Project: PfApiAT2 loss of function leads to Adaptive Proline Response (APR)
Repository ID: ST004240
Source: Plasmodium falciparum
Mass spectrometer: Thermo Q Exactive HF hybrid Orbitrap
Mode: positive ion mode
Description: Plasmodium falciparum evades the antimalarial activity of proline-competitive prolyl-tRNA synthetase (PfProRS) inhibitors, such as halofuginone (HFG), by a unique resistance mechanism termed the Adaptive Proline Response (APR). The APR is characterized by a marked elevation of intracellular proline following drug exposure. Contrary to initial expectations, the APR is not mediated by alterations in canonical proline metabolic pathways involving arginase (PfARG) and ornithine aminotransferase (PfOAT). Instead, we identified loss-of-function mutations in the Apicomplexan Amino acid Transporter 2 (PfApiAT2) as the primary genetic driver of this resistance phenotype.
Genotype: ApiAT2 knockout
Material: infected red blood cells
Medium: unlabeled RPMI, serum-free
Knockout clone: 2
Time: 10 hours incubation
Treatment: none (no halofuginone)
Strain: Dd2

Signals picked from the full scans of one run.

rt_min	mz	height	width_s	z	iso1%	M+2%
0.37	236.070	6.7e5	1	1	8	-
0.37	170.026	2.5e5	1	-	-	-
0.38	212.074	1.0e6	1	1	11	17
0.38	231.116	8.6e5	2	1	10	-
0.38	145.169	4.7e5	1	1	8	-
0.38	82.945	4.5e5	1	-	-	-
0.38	101.071	4.0e5	6	-	-	-
0.38	210.058	3.8e5	1	1	15	-
0.38	100.112	3.8e5	3	-	-	-
0.38	196.169	1.4e6	76	-	-	-
0.38	163.133	1.3e6	25	1	9	-
0.38	118.065	1.2e6	5	1	7	-
0.38	171.149	4.8e5	77	-	-	-
0.39	80.948	7.3e5	1	-	-	-
0.39	90.977	3.3e5	2	-	-	-
0.40	75.100	9.9e5	2	-	-	-
0.44	144.982	3.7e5	11	-	-	-
0.47	102.128	2.0e6	2	-	-	-
0.47	75.100	4.8e5	16	-	-	-
0.53	100.076	2.8e5	11	-	-	-
0.54	296.045	1.1e6	37	-	-	-
0.62	144.982	4.3e5	50	-	-	-
0.66	104.107	3.1e5	22	-	-	-
0.68	100.076	3.9e5	9	-	-	-
0.71	100.076	3.7e5	4	-	-	-
0.79	158.027	2.6e6	2	-	-	-
0.85	100.076	3.8e5	7	-	-	-
0.89	100.076	3.9e5	1	-	-	-
0.90	100.076	4.1e5	5	-	-	-
0.94	250.987	1.0e6	35	1	3	-
0.97	272.969	3.7e5	37	-	-	-
0.98	265.003	3.6e5	36	-	-	-
1.02	100.076	4.2e5	3	-	-	-
1.03	163.133	1.0e6	16	-	-	-
1.03	114.092	3.7e5	71	-	-	-
1.06	130.159	6.8e5	36	-	-	-
1.08	100.076	4.2e5	2	-	-	-
1.08	185.114	2.6e5	1	-	-	-
1.16	215.978	4.8e5	8	1	8	10
1.17	100.076	4.1e5	4	-	-	-
1.18	355.063	2.0e6	6	1	21	5
1.18	369.351	6.5e5	5	1	31	5
1.20	107.070	2.6e5	69	-	-	-
1.22	275.258	2.9e5	5	-	-	-
1.25	378.357	3.0e5	5	1	23	-
1.25	319.284	3.5e5	6	-	-	-
1.26	364.341	5.7e5	5	1	25	-
1.26	416.267	2.5e5	6	1	20	-
1.26	336.310	4.4e5	5	1	17	-
1.27	164.092	3.0e5	56	-	-	-
1.28	158.027	2.7e6	1	-	-	-
1.31	158.027	2.8e6	9	-	-	-
1.34	408.368	3.6e5	5	1	24	-
1.34	146.081	3.0e5	54	-	-	-
1.34	460.293	2.6e5	7	-	-	-
1.35	380.336	2.7e5	6	1	24	-
1.37	265.003	7.6e5	14	1	3	-
1.38	230.140	5.1e5	74	-	-	-
1.38	100.076	4.6e5	18	-	-	-
1.38	223.988	3.8e5	68	-	-	-
1.41	158.154	3.4e5	58	-	-	-
1.41	185.114	2.6e5	1	-	-	-
1.42	123.081	4.3e5	47	-	-	-
1.45	250.987	1.4e6	24	-	-	-
1.46	452.394	3.3e5	4	1	27	-
1.46	272.969	2.9e5	25	-	-	-
1.47	424.362	3.1e5	5	1	26	-
1.47	429.318	2.5e5	3	1	26	-
1.56	97.197	3.1e5	2	-	-	-
1.56	97.421	3.0e5	5	-	-	-
1.56	99.864	2.6e5	4	-	-	-
1.56	100.088	2.5e5	4	3	14	-
1.57	74.096	6.4e5	5	-	-	-
1.59	794.684	3.8e5	4	1	43	-
1.59	792.669	3.3e5	5	-	-	-
1.61	766.653	5.0e5	4	1	52	-
1.61	680.580	3.5e5	4	1	53	-
1.62	70.951	8.0e5	2	-	-	-
1.62	666.601	3.6e5	4	1	45	-
1.62	269.226	2.9e5	5	-	-	-
1.62	678.564	2.4e5	5	1	49	-
1.63	671.560	3.8e5	4	1	55	-
1.63	674.570	2.8e5	5	-	-	-
1.63	645.542	1.5e6	4	1	53	-
1.63	610.183	3.6e5	4	1	59	44
1.63	387.288	3.6e5	4	-	-	-
1.63	652.585	3.3e5	4	-	-	-
1.63	693.541	2.8e5	4	1	46	-
1.64	680.478	1.7e6	4	1	42	13
1.64	314.276	1.7e6	5	1	14	-
1.64	626.570	9.4e5	4	-	-	-
1.64	665.509	8.4e5	6	1	43	-
1.64	73.716	7.5e5	4	-	-	-
1.64	682.538	6.6e5	4	1	53	-
1.64	667.527	5.8e5	6	1	47	-
1.64	73.394	5.2e5	4	-	-	-
1.64	287.236	4.8e5	4	1	17	-
1.64	648.555	4.3e5	4	1	35	-
1.64	627.534	3.4e5	4	1	32	-
1.64	708.509	3.3e5	5	1	72	19
1.64	73.827	3.1e5	4	-	-	-
1.64	70.726	2.6e5	4	-	-	-
1.64	73.618	2.6e5	4	-	-	-
1.64	617.511	2.8e6	4	-	-	-
1.64	605.550	2.1e6	4	1	43	-
1.64	641.511	2.0e6	5	1	45	-
1.64	684.554	2.0e6	4	1	45	-
1.64	619.529	1.7e6	4	1	50	-
1.64	664.585	1.6e6	4	1	46	-
1.64	656.524	1.2e6	4	1	47	-
1.64	70.951	1.1e6	3	-	-	-
1.64	621.545	1.1e6	4	1	51	-
1.64	624.555	8.7e5	4	1	37	-
1.64	70.727	7.9e5	4	-	-	-
1.64	510.436	5.4e5	2	-	-	-
1.64	669.544	5.3e5	4	1	52	-
1.64	327.288	4.6e5	5	1	29	-
1.64	71.063	4.5e5	3	-	-	-
1.64	71.175	3.6e5	4	-	-	-
1.64	363.288	3.2e5	4	1	24	-
1.64	285.221	3.1e5	4	-	-	-
1.64	623.561	4.6e5	4	-	-	-
1.64	691.525	3.0e5	5	1	44	-
1.64	515.391	2.5e5	2	1	32	-
1.65	608.524	2.1e6	4	1	52	-
1.65	601.518	1.7e6	4	1	41	-
1.65	639.496	9.6e5	6	1	42	-
1.65	595.529	9.4e5	4	1	37	-
1.65	361.273	6.2e5	5	-	-	-
1.65	591.498	5.2e5	4	1	34	-
1.65	70.503	5.1e5	4	-	-	-
1.65	599.503	4.4e5	5	-	-	-
1.65	606.510	4.1e5	4	1	29	-
1.65	70.950	3.8e5	3	-	-	-
1.65	70.839	3.0e5	4	-	-	-
1.65	582.509	3.0e5	4	-	-	-
1.65	637.481	2.9e5	6	1	54	-
1.65	325.273	2.9e5	4	-	-	-
1.65	615.496	1.6e6	5	1	48	-
1.65	575.502	1.0e6	5	1	43	-
1.65	584.524	7.8e5	4	1	36	-
1.65	496.421	7.3e5	2	1	27	-
1.65	335.257	6.7e5	5	1	16	-
1.65	263.236	5.8e5	5	1	22	-
1.65	598.540	5.3e5	3	1	47	-
1.65	285.242	5.2e5	3	1	15	-
1.65	654.565	4.8e5	6	-	-	-
1.65	627.574	4.5e5	4	-	-	-
1.65	603.314	4.0e5	2	1	24	-
1.65	630.508	3.9e5	4	1	36	-
1.65	359.257	3.7e5	4	1	20	-
1.65	501.376	3.6e5	2	1	27	-
1.65	652.551	3.2e5	5	1	54	-
1.65	593.513	2.8e5	5	-	-	-
1.65	650.570	2.8e5	4	-	-	-
1.65	591.533	2.6e5	5	-	-	-
1.66	618.515	1.1e6	5	-	-	-
1.66	536.165	5.1e5	4	1	50	23
1.66	639.310	1.3e6	4	-	-	-
1.66	613.480	3.7e5	5	1	40	-
1.66	447.346	3.1e5	4	1	40	-
1.66	625.518	3.1e5	6	-	-	-
1.67	575.283	3.2e5	2	-	-	-
1.67	482.405	2.5e5	2	-	-	-
1.67	614.440	3.2e5	5	1	33	-
1.68	468.389	7.4e5	2	1	32	-
1.68	70.810	6.5e5	4	-	-	-
1.68	72.702	4.9e5	5	-	-	-
1.68	634.648	4.9e5	4	1	42	-
1.68	419.315	1.3e6	6	1	26	-
1.68	473.344	3.4e5	2	1	26	-
1.69	399.346	3.5e5	5	1	24	-
1.69	371.315	1.3e6	5	1	32	-
1.69	431.234	1.1e6	4	-	-	-
1.69	545.350	5.2e5	4	-	-	-
1.69	682.361	3.1e5	3	1	46	-
1.69	71.085	3.0e5	2	-	-	-
1.69	546.346	3.8e5	4	1	29	57
1.69	525.253	3.1e5	2	-	-	-
1.69	393.205	2.7e5	5	-	-	-
1.70	560.385	3.4e5	4	1	32	-
1.70	432.237	3.3e5	3	-	-	-
1.71	377.228	5.5e5	4	1	24	-
1.71	167.034	5.1e5	5	-	-	-
1.71	526.461	3.3e5	5	1	48	-
1.71	263.046	2.4e5	3	-	-	-
1.71	429.372	2.5e6	4	1	33	-
1.71	150.026	4.5e5	5	-	-	-
1.71	393.289	3.8e5	5	-	-	-
1.72	385.336	2.6e5	3	-	-	-
1.73	403.232	2.5e6	4	1	23	5
1.73	172.115	1.2e6	4	1	10	-
1.73	530.442	1.1e6	7	1	36	-
1.73	329.159	9.2e5	4	1	21	-
1.73	413.265	7.0e5	3	1	29	-
1.73	420.331	4.2e5	4	1	25	-
1.73	259.154	3.6e5	4	-	-	-
1.73	190.050	2.7e5	5	-	-	-
1.73	71.086	2.7e5	3	-	-	-
1.74	279.158	1.3e6	6	1	19	-
1.74	458.399	6.8e5	4	1	36	-
1.74	390.336	6.8e5	4	1	29	-
1.74	546.437	3.9e5	5	-	-	-
1.74	475.297	3.7e5	2	1	38	-
1.74	464.381	3.3e5	7	-	-	-
1.74	411.171	2.8e5	3	-	-	-
1.74	423.361	2.4e5	3	-	-	-
1.74	361.221	9.6e5	3	1	19	15
1.74	484.254	6.3e5	3	1	28	-
1.74	299.257	5.2e5	6	1	31	-
1.74	205.086	4.5e5	3	-	-	-
1.74	245.138	4.2e5	5	-	-	-
1.74	345.256	2.8e5	3	-	-	-
1.74	337.143	2.6e5	3	-	-	-
1.74	369.124	2.5e5	3	-	-	-
1.74	251.046	2.5e5	3	-	-	-
1.74	343.153	6.1e5	3	1	27	-
1.74	523.360	4.5e5	5	-	-	-
1.74	489.128	3.0e5	4	-	-	-
1.74	321.241	2.5e5	5	-	-	-
1.74	549.376	2.4e5	6	-	-	-
1.75	554.461	4.8e5	2	1	35	-
1.75	355.299	3.8e5	4	-	-	-
1.75	163.075	2.4e6	3	1	11	-
1.75	373.309	2.8e5	4	1	39	-
1.75	221.096	2.8e5	4	-	-	-
1.76	116.053	6.2e5	4	-	-	-
1.76	279.231	3.2e5	5	-	-	-
1.76	540.446	4.3e5	2	1	34	-
1.77	307.226	2.0e6	3	1	20	-
1.77	157.122	1.5e6	3	1	9	-
1.77	225.148	7.2e5	3	1	15	-
1.77	518.405	5.9e5	5	-	-	-
1.77	295.226	5.8e5	3	1	20	-
1.77	330.263	4.3e5	4	-	-	-
1.77	289.216	3.4e5	3	1	23	-
1.77	322.273	2.5e5	4	-	-	-
1.77	493.388	6.6e5	4	1	33	-
1.77	495.404	4.4e5	4	1	33	-
1.77	347.218	4.2e5	2	-	-	-
1.78	463.378	9.7e5	8	-	-	-
1.78	149.059	6.2e5	3	-	-	-
1.78	553.389	3.1e5	3	-	-	-
1.78	502.410	2.1e6	6	1	31	6
1.78	528.425	1.8e6	6	1	27	-
1.78	229.143	1.2e6	5	-	-	-
1.78	531.407	1.1e6	4	1	27	-
1.78	507.365	1.0e6	3	1	27	-
1.78	467.372	9.9e5	3	1	25	-
1.78	544.421	5.8e5	5	-	-	-
1.78	535.397	5.7e5	2	1	25	-
1.78	488.394	4.7e5	6	1	35	-
1.78	516.426	4.7e5	7	-	-	-
1.78	526.410	4.0e5	5	1	30	-
1.78	474.378	3.4e5	5	1	48	-
1.78	562.337	3.4e5	3	-	-	-
1.78	514.409	2.8e5	7	-	-	-
1.78	305.247	2.7e5	6	-	-	-
1.78	215.127	2.6e5	5	-	-	-
1.78	534.384	2.4e5	3	-	-	-
1.78	431.094	7.2e5	2	1	26	-
1.79	584.524	9.3e5	4	-	-	-
1.79	311.258	6.3e5	5	1	23	-
1.79	95.085	2.4e5	3	-	-	-
1.79	637.558	2.5e6	5	-	-	-
1.79	603.534	2.4e6	3	1	44	-
1.79	337.273	2.2e6	4	1	25	-
1.79	601.518	7.8e5	3	-	-	-
1.79	619.529	7.3e5	4	1	46	-
1.79	533.381	7.2e5	2	-	-	-
1.79	285.242	5.6e5	4	1	26	86
1.79	633.527	5.5e5	4	-	-	-
1.79	375.216	4.8e5	4	-	-	-
1.79	591.497	3.5e5	3	1	37	-
1.79	361.273	3.3e5	4	-	-	-
1.79	512.415	3.2e5	3	1	38	-
1.79	481.388	2.9e5	4	-	-	-
1.79	521.381	2.8e5	3	-	-	-
1.79	307.096	2.5e5	2	-	-	-
1.80	643.526	2.6e6	5	1	40	-
1.80	223.988	1.8e6	4	-	-	-
1.80	367.335	1.7e6	3	1	29	-
1.80	605.550	1.6e6	4	1	49	-
1.80	645.542	1.4e6	5	-	-	-
1.80	265.003	1.3e6	3	-	-	-
1.80	595.529	1.1e6	3	1	38	-
1.80	161.132	1.0e6	3	-	-	-
1.80	608.524	9.3e5	5	1	35	-
1.80	397.382	8.9e5	2	-	-	-
1.80	621.544	8.3e5	3	1	39	-
1.80	594.160	7.9e5	3	1	37	-
1.80	626.570	6.9e5	4	1	42	-
1.80	575.502	6.7e5	3	1	42	-
1.80	133.065	5.5e5	3	-	-	-
1.80	624.555	5.1e5	5	1	41	-
1.80	327.289	5.0e5	3	1	22	-
1.80	598.540	5.0e5	4	1	40	-
1.80	70.951	4.4e5	4	-	-	-
1.80	395.366	4.1e5	2	1	34	-
1.80	664.586	4.0e5	5	-	-	-
1.80	445.367	4.0e5	10	1	36	-
1.80	432.282	3.9e5	3	-	-	-
1.80	623.561	3.9e5	4	-	-	-
1.80	105.070	3.7e5	3	-	-	-
1.80	205.195	3.5e5	2	-	-	-
1.80	549.488	3.5e5	3	1	41	-
1.80	217.195	3.4e5	3	-	-	-
1.80	582.342	3.3e5	4	1	42	-
1.80	517.371	3.1e5	2	-	-	-
1.80	325.273	2.9e5	3	-	-	-
1.80	589.480	2.9e5	5	1	46	-
1.80	163.148	2.7e5	3	-	-	-
1.80	582.508	2.7e5	3	1	41	-
1.80	365.319	2.6e5	3	-	-	-
1.80	359.159	2.4e5	4	-	-	-
1.80	147.117	8.1e5	3	-	-	-
1.80	135.117	7.9e5	2	-	-	-
1.80	243.210	7.7e5	3	1	22	-
1.80	175.148	6.8e5	2	1	19	-
1.80	121.101	6.2e5	3	-	-	-
1.80	383.366	5.8e5	2	1	36	-
1.80	149.132	5.4e5	3	-	-	-
1.80	257.226	5.1e5	2	-	-	-
1.80	319.153	4.6e5	4	-	-	-
1.80	370.345	4.3e5	2	-	-	-
1.80	92.336	3.7e5	3	-	-	-
1.80	259.242	3.5e5	3	-	-	-
1.80	229.195	2.9e5	2	-	-	-
1.80	245.226	2.9e5	3	-	-	-
1.80	133.101	2.9e5	9	-	-	-
1.81	200.972	7.2e5	4	-	-	-
1.81	81.070	4.2e5	2	-	-	-
1.81	585.527	4.1e5	4	-	-	-
1.81	586.540	2.6e5	4	-	-	-
1.81	618.514	1.3e6	5	-	-	-
1.81	431.278	1.2e6	5	-	-	-
1.81	646.545	6.2e5	5	-	-	-
1.81	661.155	5.5e5	3	1	35	-
1.81	219.210	5.3e5	3	-	-	-
1.81	569.316	4.7e5	2	1	41	-
1.81	189.164	4.5e5	3	-	-	-
1.81	625.177	4.4e5	2	1	41	49
1.81	203.179	4.2e5	2	-	-	-
1.81	400.329	3.6e5	3	-	-	-
1.81	233.226	3.1e5	2	-	-	-
1.81	602.522	3.0e5	3	-	-	-
1.81	502.243	2.7e5	3	-	-	-
1.81	669.544	2.7e5	4	-	-	-
1.81	227.033	2.5e5	4	-	-	-
1.81	398.386	2.5e5	2	-	-	-
1.82	376.259	1.6e6	4	1	24	-
1.82	398.241	8.2e5	4	-	-	-
1.82	616.175	7.1e5	2	1	48	-
1.82	182.962	7.0e5	3	-	-	-
1.82	272.969	4.8e5	4	-	-	-
1.82	409.331	2.6e5	2	-	-	-
1.82	381.314	2.4e5	5	-	-	-
1.82	633.484	2.4e5	5	-	-	-
1.82	393.285	2.0e6	4	1	21	-
1.82	399.325	1.1e6	3	-	-	-
1.82	450.152	3.0e5	3	-	-	-
1.82	490.410	2.4e5	4	-	-	-
1.83	421.317	9.0e5	4	-	-	-
1.83	291.101	5.2e5	5	-	-	-
1.83	435.346	2.4e5	3	-	-	-
1.83	462.202	2.4e6	4	1	27	-
1.83	417.336	1.2e6	3	1	29	-
1.83	632.451	7.3e5	3	1	36	-
1.83	457.329	4.8e5	3	1	37	-
1.83	387.325	4.7e5	3	1	30	-
1.83	676.658	3.5e5	2	1	38	-
1.83	522.238	3.5e5	3	1	28	-
1.83	438.157	2.9e5	3	-	-	-
1.83	418.222	2.7e5	3	-	-	-
1.85	449.148	1.2e6	3	-	-	-
1.85	418.175	8.0e5	5	1	37	-
1.85	279.112	6.8e5	5	-	-	-
1.85	674.643	6.3e5	3	1	49	-
1.85	484.184	4.3e5	3	1	22	-
1.85	656.633	4.1e5	3	1	47	-
1.85	583.490	2.4e5	3	-	-	-
1.85	563.264	2.4e5	3	-	-	-
1.85	277.128	1.0e6	5	1	14	-
1.85	203.091	6.1e5	4	-	-	-
1.85	329.149	5.3e5	3	1	21	-
1.85	157.049	4.4e5	4	-	-	-
1.85	672.628	4.4e5	3	1	58	-
1.85	72.069	3.7e5	3	-	-	-
1.86	654.618	2.8e5	3	1	44	-
1.86	237.185	3.1e5	8	-	-	-
1.86	219.174	2.9e5	8	-	-	-
1.86	670.610	1.7e6	3	1	45	-
1.86	668.594	1.7e6	3	1	45	-
1.86	597.270	1.3e6	3	1	38	-
1.86	211.109	9.2e5	3	-	-	-
1.86	644.597	8.5e5	3	1	43	-
1.86	626.587	5.1e5	3	1	47	-
1.86	655.275	4.9e5	6	1	47	-
1.86	297.242	3.9e5	6	-	-	-
1.86	634.612	3.7e5	3	1	41	-
